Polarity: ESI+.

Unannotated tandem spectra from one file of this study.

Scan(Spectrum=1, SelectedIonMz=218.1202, data=[
    (70.0652,21),
    (73.0468,68),
    (74.0479,4),
    (89.0418,4),
    (100.0757,55),
    (101.0790,2),
    (105.0730,2),
    (128.0705,100),
    (129.0738,6),
    (142.1045,6),
    (202.0890,36),
    (203.0911,4),
    (218.1202,24)
])

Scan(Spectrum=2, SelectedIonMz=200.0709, data=[
    (58.0289,13),
    (60.0446,3),
    (68.9949,2),
    (73.0469,12),
    (77.0219,2),
    (86.0601,3),
    (108.0255,6),
    (110.0213,30),
    (128.0318,100),
    (129.0350,3),
    (156.0265,43),
    (180.0643,3),
    (184.0396,7),
    (200.0709,5)
])

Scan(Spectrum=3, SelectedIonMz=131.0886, data=[
    (53.0387,1),
    (57.0335,6),
    (58.0418,1),
    (59.0492,21),
    (69.0558,2),
    (73.0468,7),
    (74.0460,3),
    (75.0261,9),
    (85.1007,1),
    (91.0571,2),
    (95.0853,1),
    (99.0800,2),
    (101.0598,1),
    (115.0572,1),
    (117.0356,1),
    (117.0729,11),
    (131.0886,100)
])

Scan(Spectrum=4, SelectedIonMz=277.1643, data=[
    (69.0698,9),
    (73.0468,20),
    (75.0261,3),
    (103.0573,2),
    (147.0654,19),
    (148.0664,2),
    (149.0623,2),
    (157.1040,4),
    (159.1198,100),
    (160.1219,11),
    (161.1175,2),
    (171.0832,5),
    (219.0863,2),
    (233.1382,29),
    (234.1398,5),
    (261.1331,31),
    (262.1349,6),
    (275.1487,3),
    (277.1642,3)
])

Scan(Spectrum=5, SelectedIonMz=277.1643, data=[
    (55.0179,2),
    (59.0313,6),
    (69.0699,6),
    (73.0468,63),
    (74.0478,3),
    (103.0575,7),
    (133.0497,3),
    (143.0884,4),
    (147.0654,61),
    (148.0664,7),
    (149.0623,6),
    (160.1220,38),
    (163.0968,6),
    (171.0831,15),
    (185.0988,3),
    (187.1142,3),
    (219.0861,7),
    (233.1383,92),
    (234.1400,15),
    (235.1363,5),
    (245.1018,5),
    (261.1331,100),
    (262.1349,18),
    (263.1317,6),
    (275.1487,8),
    (277.1643,10)
])

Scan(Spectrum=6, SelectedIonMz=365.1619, data=[
    (59.0493,5),
    (69.0335,13),
    (73.0468,100),
    (74.0474,4),
    (75.0260,46),
    (85.0284,15),
    (91.0573,6),
    (113.0233,8),
    (115.0573,10),
    (117.0365,5),
    (143.0519,4),
    (147.0655,24),
    (149.0447,5),
    (175.0778,7),
    (185.0623,18),
    (231.0858,4),
    (231.1223,5),
    (233.1018,7),
    (247.1174,87),
    (248.1191,13),
    (249.1153,4),
    (259.0809,19),
    (303.1433,4),
    (305.1412,7),
    (321.1361,29),
    (322.1377,4),
    (349.1311,37),
    (365.1619,4)
])

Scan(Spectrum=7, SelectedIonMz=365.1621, data=[
    (69.0335,7),
    (73.0468,73),
    (74.0480,3),
    (75.0260,12),
    (85.0284,2),
    (115.0572,5),
    (147.0654,19),
    (149.0444,3),
    (185.0624,13),
    (189.0936,2),
    (231.0861,2),
    (231.1224,5),
    (233.1017,6),
    (247.1175,100),
    (248.1191,18),
    (249.1157,5),
    (259.0810,22),
    (260.0825,4),
    (303.1434,3),
    (305.1414,7),
    (321.1362,30),
    (322.1378,7),
    (323.1346,3),
    (349.1312,43),
    (350.1325,10),
    (351.1298,4),
    (365.1620,4)
])

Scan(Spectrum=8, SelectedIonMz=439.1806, data=[
    (73.0468,100),
    (74.0478,5),
    (133.0134,3),
    (143.0520,3),
    (147.0654,22),
    (148.0661,2),
    (189.0758,13),
    (219.0861,5),
    (277.1465,24),
    (278.1478,5),
    (279.1441,2),
    (292.1332,7),
    (293.1396,4),
    (305.1048,3),
    (321.1362,23),
    (322.1375,5),
    (323.1343,2),
    (333.0996,5),
    (351.1651,6),
    (423.1498,41),
    (424.1512,12),
    (425.1485,5)
])

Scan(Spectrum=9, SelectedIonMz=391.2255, data=[
    (59.0312,7),
    (60.0445,2),
    (70.0650,4),
    (73.0468,50),
    (74.0471,3),
    (75.0261,19),
    (86.0421,6),
    (100.0579,5),
    (112.0757,3),
    (116.0525,2),
    (130.0496,2),
    (139.0865,4),
    (142.1045,11),
    (146.0811,2),
    (147.0653,3),
    (174.1125,100),
    (175.1136,12),
    (176.1097,5),
    (186.0946,3),
    (214.0888,4),
    (230.1200,3),
    (258.1513,8),
    (301.1754,3),
    (317.1701,7),
    (375.1945,81),
    (376.1957,22),
    (377.1928,8),
    (391.2255,72)
])

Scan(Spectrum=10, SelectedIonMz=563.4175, data=[
    (59.0312,6),
    (73.0468,25),
    (84.0807,22),
    (86.0421,5),
    (98.0964,3),
    (100.0576,3),
    (110.0962,6),
    (112.1117,3),
    (115.0807,4),
    (116.0888,28),
    (129.0966,4),
    (142.1042,9),
    (144.1201,100),
    (145.1219,8),
    (146.0811,7),
    (146.1170,3),
    (157.1276,6),
    (158.1353,2),
    (160.0969,35),
    (161.0975,4),
    (172.0967,4),
    (174.1125,25),
    (175.1138,3),
    (201.1360,8),
    (257.1853,3),
    (271.2014,5),
    (273.2160,4),
    (400.2984,3)
])

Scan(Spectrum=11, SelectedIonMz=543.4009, data=[
    (71.0855,3),
    (73.0467,93),
    (74.0472,4),
    (75.0260,100),
    (76.0261,5),
    (77.0228,4),
    (83.0853,2),
    (91.0571,23),
    (131.0872,2),
    (147.0652,6),
    (149.0442,4),
    (191.0910,2),
    (197.1316,4),
    (251.1782,3),
    (349.2873,7),
    (363.3035,6),
    (364.3100,5),
    (365.3189,23),
    (366.3226,7),
    (454.3594,2),
    (455.3687,7),
    (456.3701,3)
])

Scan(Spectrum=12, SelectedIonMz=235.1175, data=[
    (55.0180,3),
    (73.0284,4),
    (73.0468,15),
    (75.0261,5),
    (101.0599,2),
    (103.0574,74),
    (104.0589,5),
    (105.0542,3),
    (116.0527,2),
    (145.0678,100),
    (146.0697,9),
    (147.0655,39),
    (148.0664,4),
    (149.0625,3),
    (176.0735,3),
    (177.0759,22),
    (178.0770,3),
    (219.0863,57),
    (220.0876,9),
    (221.0840,3),
    (235.1176,11)
])

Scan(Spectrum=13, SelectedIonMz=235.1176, data=[
    (55.0181,2),
    (73.0469,24),
    (75.0262,5),
    (101.0598,2),
    (103.0575,74),
    (104.0590,5),
    (105.0543,3),
    (145.0679,100),
    (146.0699,9),
    (147.0656,36),
    (148.0667,4),
    (149.0625,3),
    (177.0760,23),
    (178.0771,3),
    (219.0864,57),
    (220.0878,9),
    (221.0845,3),
    (235.1176,12)
])

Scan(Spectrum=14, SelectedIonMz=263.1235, data=[
    (73.0468,100),
    (74.0477,4),
    (75.0437,3),
    (89.0417,9),
    (99.0372,7),
    (105.0727,2),
    (115.0687,26),
    (171.0765,5),
    (187.1078,7),
    (247.0922,16),
    (248.0932,2),
    (263.1235,5)
])

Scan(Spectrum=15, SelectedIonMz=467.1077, data=[
    (72.0390,3),
    (73.0468,59),
    (74.0479,3),
    (133.0134,2),
    (211.0358,2),
    (299.0706,2),
    (451.0765,100),
    (452.0777,27),
    (453.0750,14),
    (454.0755,3),
    (467.1077,67)
])

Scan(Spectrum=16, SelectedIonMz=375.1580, data=[
    (55.0180,13),
    (55.0544,10),
    (58.0237,3),
    (59.0313,4),
    (73.0469,100),
    (74.0481,4),
    (75.0262,9),
    (99.0376,6),
    (100.0576,5),
    (115.0685,9),
    (116.0524,3),
    (117.0366,4),
    (125.0528,3),
    (129.0367,13),
    (141.0838,3),
    (147.0653,7),
    (171.0471,6),
    (187.1079,3),
    (213.1231,8),
    (245.0653,10),
    (256.1052,10),
    (257.1127,40),
    (258.1141,7),
    (259.1106,3),
    (359.1266,46),
    (360.1278,12),
    (361.1250,5),
    (375.1580,37)
])

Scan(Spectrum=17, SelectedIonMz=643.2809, data=[
    (55.0180,3),
    (59.0315,3),
    (59.0493,2),
    (73.0468,100),
    (74.0477,5),
    (75.0262,31),
    (91.0573,6),
    (103.0571,3),
    (133.0135,2),
    (143.0526,3),
    (147.0653,20),
    (148.0659,2),
    (149.0446,5),
    (189.0762,3),
    (217.1074,3),
    (277.1459,3),
    (292.1328,3),
    (333.1358,7),
    (334.1378,2),
    (373.1309,5),
    (435.1850,2),
    (509.2045,2),
    (553.2296,2),
    (627.2482,8),
    (628.2498,4),
    (629.2477,3)
])

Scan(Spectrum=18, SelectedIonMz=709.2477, data=[
    (57.0336,18),
    (73.0469,33),
    (75.0261,7),
    (116.0287,6),
    (117.0366,5),
    (129.0726,3),
    (137.0456,6),
    (147.0656,3),
    (169.0677,100),
    (170.0699,9),
    (171.0646,3),
    (193.0535,6),
    (209.0850,10),
    (237.1158,3),
    (299.0706,7),
    (315.1022,9),
    (693.2167,3)
])

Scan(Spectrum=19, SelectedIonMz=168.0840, data=[
    (55.0542,1),
    (73.0468,4),
    (80.0494,2),
    (91.0573,1),
    (94.0652,1),
    (96.0445,1),
    (96.0802,1),
    (108.0808,1),
    (128.0320,1),
    (145.1044,1),
    (152.0527,21),
    (153.0547,2),
    (154.0505,1),
    (168.0840,100)
])

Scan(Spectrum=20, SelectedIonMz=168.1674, data=[
    (55.0179,3),
    (55.0542,7),
    (57.0700,4),
    (101.0598,2),
    (103.0575,77),
    (145.0681,100),
    (152.0528,10),
    (153.0548,4),
    (168.1674,47)
])

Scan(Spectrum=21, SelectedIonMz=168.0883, data=[
    (152.0529,100),
    (153.0549,11),
    (154.0505,2),
    (168.0883,85)
])

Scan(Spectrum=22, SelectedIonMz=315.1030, data=[
    (73.0468,17),
    (299.0719,100),
    (300.0730,19),
    (301.0699,9),
    (315.1030,67)
])

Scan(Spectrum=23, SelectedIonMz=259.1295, data=[
    (55.0180,8),
    (55.0543,6),
    (57.0335,4),
    (73.0468,31),
    (75.0261,10),
    (83.0604,4),
    (97.0399,5),
    (99.0373,3),
    (100.0578,4),
    (103.0574,4),
    (115.0690,4),
    (127.0688,100),
    (128.0699,8),
    (129.0367,5),
    (129.0657,8),
    (131.0521,3),
    (140.0766,16),
    (141.0826,3),
    (145.0679,10),
    (147.0657,6),
    (169.0793,28),
    (171.0763,5),
    (187.0896,6),
    (201.0873,7),
    (243.0981,55),
    (244.0994,9),
    (245.0959,3),
    (259.1295,44)
])

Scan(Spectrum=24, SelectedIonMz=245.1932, data=[
    (55.0179,3),
    (57.0699,13),
    (67.0543,3),
    (69.0699,7),
    (71.0856,14),
    (73.0468,37),
    (75.0261,21),
    (81.0701,10),
    (83.0856,4),
    (85.1014,8),
    (95.0856,9),
    (117.0368,26),
    (119.0889,4),
    (125.0962,3),
    (129.0367,6),
    (131.0521,3),
    (135.1170,6),
    (137.1326,6),
    (139.1121,9),
    (145.0682,3),
    (153.1275,17),
    (155.1432,76),
    (156.1466,7),
    (229.1620,100),
    (230.1645,15),
    (231.1611,3),
    (243.1777,46),
    (245.1933,64)
])

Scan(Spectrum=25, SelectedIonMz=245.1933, data=[
    (55.0180,3),
    (57.0699,9),
    (69.0700,6),
    (71.0856,12),
    (73.0468,38),
    (75.0261,21),
    (81.0699,8),
    (83.0856,4),
    (85.1013,7),
    (95.0857,8),
    (111.1170,2),
    (117.0368,26),
    (119.0888,3),
    (125.0962,2),
    (129.0368,6),
    (131.0524,3),
    (135.1170,6),
    (137.1327,6),
    (139.1120,9),
    (145.0680,3),
    (153.1275,17),
    (155.1432,64),
    (156.1466,5),
    (229.1620,100),
    (230.1645,13),
    (231.1608,2),
    (243.1777,48),
    (245.1933,66)
])

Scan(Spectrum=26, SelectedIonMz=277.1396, data=[
    (72.0444,22),
    (73.0468,8),
    (75.0261,4),
    (115.0501,4),
    (116.0527,7),
    (117.0365,3),
    (117.0481,4),
    (129.0365,3),
    (146.0630,2),
    (162.0945,100),
    (163.0963,8),
    (164.0918,3),
    (261.1085,14),
    (262.1098,2)
])

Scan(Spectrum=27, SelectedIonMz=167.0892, data=[
    (73.0468,17),
    (116.0526,7),
    (151.0575,85),
    (152.0597,10),
    (153.0554,2),
    (167.0892,100)
])

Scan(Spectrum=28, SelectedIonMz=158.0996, data=[
    (86.0601,3),
    (142.0683,100),
    (143.0703,9),
    (144.0656,2),
    (158.0996,47)
])

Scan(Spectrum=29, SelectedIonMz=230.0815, data=[
    (73.0469,11),
    (77.0218,3),
    (103.0575,43),
    (104.0593,3),
    (128.0320,9),
    (140.0319,100),
    (141.0352,4),
    (184.0401,5),
    (214.0505,6)
])

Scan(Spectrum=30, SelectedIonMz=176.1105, data=[
    (58.0674,100),
    (59.0687,11),
    (73.0469,6),
    (74.0425,3),
    (75.0262,5),
    (86.0602,2),
    (86.0966,29),
    (98.0966,8),
    (103.0212,2),
    (114.0915,4),
    (130.1049,3),
    (142.0685,9),
    (158.0998,5),
    (160.0791,45),
    (161.0811,4),
    (174.0948,3),
    (176.1105,70)
])

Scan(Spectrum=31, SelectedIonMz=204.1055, data=[
    (56.0496,80),
    (57.0530,3),
    (58.0653,5),
    (73.0469,53),
    (74.0475,3),
    (75.0262,5),
    (86.0602,29),
    (89.0419,8),
    (102.0549,2),
    (105.0732,3),
    (114.0553,100),
    (115.0584,5),
    (128.0893,5),
    (158.0635,3),
    (174.0946,8),
    (188.0740,38),
    (189.0760,4),
    (204.1055,31)
])

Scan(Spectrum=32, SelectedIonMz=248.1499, data=[
    (58.0652,20),
    (73.0469,12),
    (75.0262,4),
    (103.0212,3),
    (130.1049,100),
    (131.1068,9),
    (132.1018,3),
    (142.0686,8),
    (147.0659,8),
    (147.0836,14),
    (158.0998,44),
    (159.1016,6),
    (160.0795,3),
    (186.1311,6),
    (191.0918,4),
    (198.1311,3),
    (204.1237,54),
    (205.1250,9),
    (206.1210,3),
    (232.1186,50),
    (233.1202,8),
    (234.1165,3),
    (246.1342,2),
    (248.1499,28)
])

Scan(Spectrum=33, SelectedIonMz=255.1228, data=[
    (73.0468,80),
    (74.0480,4),
    (75.0436,2),
    (239.0919,100),
    (240.0936,19),
    (241.0902,6),
    (255.1228,47)
])

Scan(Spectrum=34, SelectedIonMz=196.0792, data=[
    (78.0340,2),
    (106.0289,56),
    (107.0323,3),
    (136.0579,2),
    (180.0478,82),
    (181.0499,10),
    (182.0462,2),
    (196.0792,100)
])

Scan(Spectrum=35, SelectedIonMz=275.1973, data=[
    (58.0651,5),
    (60.0445,14),
    (70.0652,9),
    (72.0809,26),
    (73.0469,15),
    (84.0809,10),
    (112.0758,8),
    (113.1075,6),
    (114.0915,65),
    (116.0529,8),
    (131.1179,5),
    (132.0840,6),
    (142.1227,61),
    (143.1260,6),
    (144.1207,14),
    (146.0815,6),
    (154.1228,8),
    (173.1234,7),
    (174.1130,59),
    (175.1142,7),
    (186.1305,11),
    (187.1261,9),
    (201.1413,13),
    (203.1574,11),
    (259.1657,99),
    (260.1674,18),
    (261.1628,7),
    (275.1973,100)
])

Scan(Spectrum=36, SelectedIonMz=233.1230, data=[
    (73.0469,4),
    (75.0261,4),
    (130.0654,10),
    (144.0810,100),
    (145.0845,10),
    (172.1123,13),
    (184.1122,2),
    (218.0997,19),
    (219.1022,3),
    (233.1230,6)
])

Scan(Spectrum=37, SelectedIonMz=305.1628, data=[
    (73.0469,20),
    (75.0262,5),
    (144.0807,3),
    (202.1048,17),
    (203.1074,2),
    (216.1205,100),
    (217.1230,15),
    (218.1190,3),
    (244.1517,13),
    (245.1541,2),
    (290.1393,46),
    (291.1414,10),
    (292.1377,3),
    (305.1628,22)
])

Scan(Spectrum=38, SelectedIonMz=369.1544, data=[
    (59.0312,4),
    (59.0493,2),
    (73.0469,39),
    (74.0476,2),
    (75.0261,19),
    (89.0417,2),
    (91.0571,3),
    (207.0650,2),
    (279.1049,100),
    (280.1073,16),
    (281.1058,4),
    (307.1361,6),
    (325.1652,2),
    (338.1006,3),
    (353.1241,88),
    (354.1261,20),
    (355.1227,6),
    (369.1544,38)
])

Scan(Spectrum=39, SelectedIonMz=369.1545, data=[
    (59.0312,3),
    (73.0469,33),
    (75.0262,13),
    (279.1049,87),
    (280.1074,14),
    (281.1047,3),
    (325.1650,2),
    (338.1001,5),
    (353.1239,100),
    (354.1262,23),
    (355.1239,6),
    (369.1545,64)
])

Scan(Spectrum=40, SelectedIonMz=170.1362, data=[
    (73.0469,6),
    (83.0858,7),
    (90.0735,10),
    (128.0892,12),
    (144.1204,2),
    (156.1206,100),
    (157.1227,12),
    (158.1180,2),
    (170.1362,27)
])

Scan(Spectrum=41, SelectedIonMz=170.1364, data=[
    (73.0469,11),
    (83.0857,12),
    (90.0736,18),
    (100.0579,3),
    (102.0736,2),
    (115.0814,4),
    (118.1049,6),
    (128.0893,36),
    (129.0926,3),
    (130.1046,3),
    (142.1049,2),
    (144.1206,4),
    (156.1229,100),
    (157.1228,28),
    (158.1185,6),
    (170.1364,72)
])

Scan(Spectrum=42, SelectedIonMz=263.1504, data=[
    (55.0543,20),
    (57.0700,2),
    (73.0469,23),
    (75.0262,7),
    (83.0493,2),
    (101.0602,3),
    (145.1045,100),
    (146.1066,10),
    (147.0659,22),
    (147.1017,4),
    (148.0662,3),
    (149.0632,2),
    (157.0677,4),
    (163.0966,2),
    (219.0862,2),
    (219.1235,26),
    (220.1246,5),
    (247.1178,17),
    (248.1196,3)
])

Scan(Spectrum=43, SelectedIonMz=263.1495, data=[
    (55.0543,3),
    (73.0469,12),
    (75.0263,3),
    (103.0576,2),
    (145.1053,100),
    (146.1068,15),
    (147.0659,23),
    (147.1010,5),
    (148.0668,2),
    (149.0627,3),
    (157.0681,4),
    (219.0869,3),
    (219.1234,38),
    (220.1250,9),
    (221.1214,2),
    (247.1183,32),
    (248.1201,6),
    (249.1168,2),
    (263.1495,3)
])

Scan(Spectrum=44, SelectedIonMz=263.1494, data=[
    (55.0543,13),
    (59.0313,4),
    (73.0469,56),
    (74.0478,3),
    (75.0262,4),
    (103.0576,7),
    (128.0319,9),
    (133.0501,3),
    (146.1067,36),
    (147.0659,66),
    (147.1010,12),
    (148.0668,8),
    (149.0450,2),
    (149.0627,7),
    (157.0681,9),
    (163.0971,3),
    (171.0838,2),
    (173.0993,2),
    (219.0870,7),
    (219.1234,100),
    (220.1250,18),
    (221.1215,6),
    (231.0869,4),
    (247.1184,90),
    (248.1201,17),
    (249.1170,5),
    (261.1341,5),
    (263.1494,9)
])

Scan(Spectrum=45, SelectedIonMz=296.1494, data=[
    (73.0469,21),
    (75.0262,7),
    (116.0527,4),
    (134.0601,4),
    (206.0996,100),
    (207.1024,13),
    (208.0968,6),
    (224.1098,14),
    (225.1127,2),
    (234.1308,12),
    (235.1333,2),
    (280.1186,79),
    (281.1203,16),
    (282.1161,5),
    (296.1494,39)
])

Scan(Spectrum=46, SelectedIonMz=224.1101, data=[
    (73.0468,2),
    (166.0681,1),
    (181.0918,3),
    (182.0985,1),
    (208.0788,15),
    (209.0808,2),
    (224.1101,100)
])

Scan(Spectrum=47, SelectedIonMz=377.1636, data=[
    (69.0334,4),
    (73.0469,100),
    (74.0476,4),
    (75.0261,22),
    (81.0336,13),
    (91.0574,6),
    (103.0575,12),
    (117.0366,3),
    (129.0365,4),
    (129.0729,6),
    (147.0657,17),
    (153.0730,4),
    (189.0761,9),
    (191.0918,20),
    (193.0709,5),
    (197.0626,9),
    (205.1069,4),
    (217.1076,6),
    (219.0867,18),
    (243.0868,10),
    (259.1178,10),
    (271.0816,5),
    (287.1129,8),
    (333.1372,13),
    (334.1384,4),
    (361.1322,21),
    (362.1335,5),
    (377.1636,18)
])

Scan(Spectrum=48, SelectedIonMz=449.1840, data=[
    (55.0543,8),
    (57.0332,5),
    (57.0699,6),
    (59.0313,4),
    (59.0491,5),
    (69.0333,5),
    (69.0697,5),
    (73.0469,100),
    (74.0471,6),
    (75.0261,16),
    (81.0335,22),
    (91.0574,5),
    (97.0286,7),
    (103.0574,7),
    (117.0365,8),
    (129.0729,6),
    (147.0658,21),
    (149.0447,7),
    (157.0681,4),
    (189.0930,8),
    (191.0721,7),
    (191.0918,12),
    (197.0627,22),
    (205.1073,17),
    (219.0866,8),
    (285.1148,4),
    (292.1343,4),
    (313.1100,5)
])

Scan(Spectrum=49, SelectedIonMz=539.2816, data=[
    (60.0445,22),
    (73.0468,100),
    (74.0476,5),
    (75.0262,11),
    (87.0554,21),
    (103.0575,9),
    (116.0528,4),
    (117.0368,10),
    (129.0661,20),
    (133.0679,8),
    (137.0706,6),
    (147.0656,14),
    (149.0449,6),
    (155.0814,8),
    (157.0681,4),
    (173.0867,5),
    (201.1055,28),
    (202.1124,12),
    (205.1075,10),
    (217.1073,4),
    (227.1211,6),
    (231.1159,8),
    (246.1337,11),
    (269.1314,26),
    (270.1336,4),
    (300.1444,5),
    (319.1572,5),
    (523.2504,9)
])

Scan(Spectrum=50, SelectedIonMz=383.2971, data=[
    (55.0543,5),
    (57.0336,25),
    (57.0700,4),
    (59.0491,4),
    (73.0468,48),
    (74.0466,3),
    (75.0262,21),
    (81.0698,2),
    (91.0574,2),
    (101.0416,6),
    (103.0576,100),
    (104.0587,7),
    (105.0541,3),
    (111.1167,3),
    (115.0570,3),
    (117.0728,4),
    (129.0731,23),
    (130.0748,2),
    (131.0525,31),
    (131.0883,2),
    (132.0545,3),
    (147.0834,6),
    (219.1221,5),
    (383.2971,2)
])

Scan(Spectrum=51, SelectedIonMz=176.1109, data=[
    (58.0663,100),
    (59.0686,6),
    (94.0653,3),
    (160.0791,61),
    (161.0811,6),
    (174.0948,43),
    (176.1109,93)
])
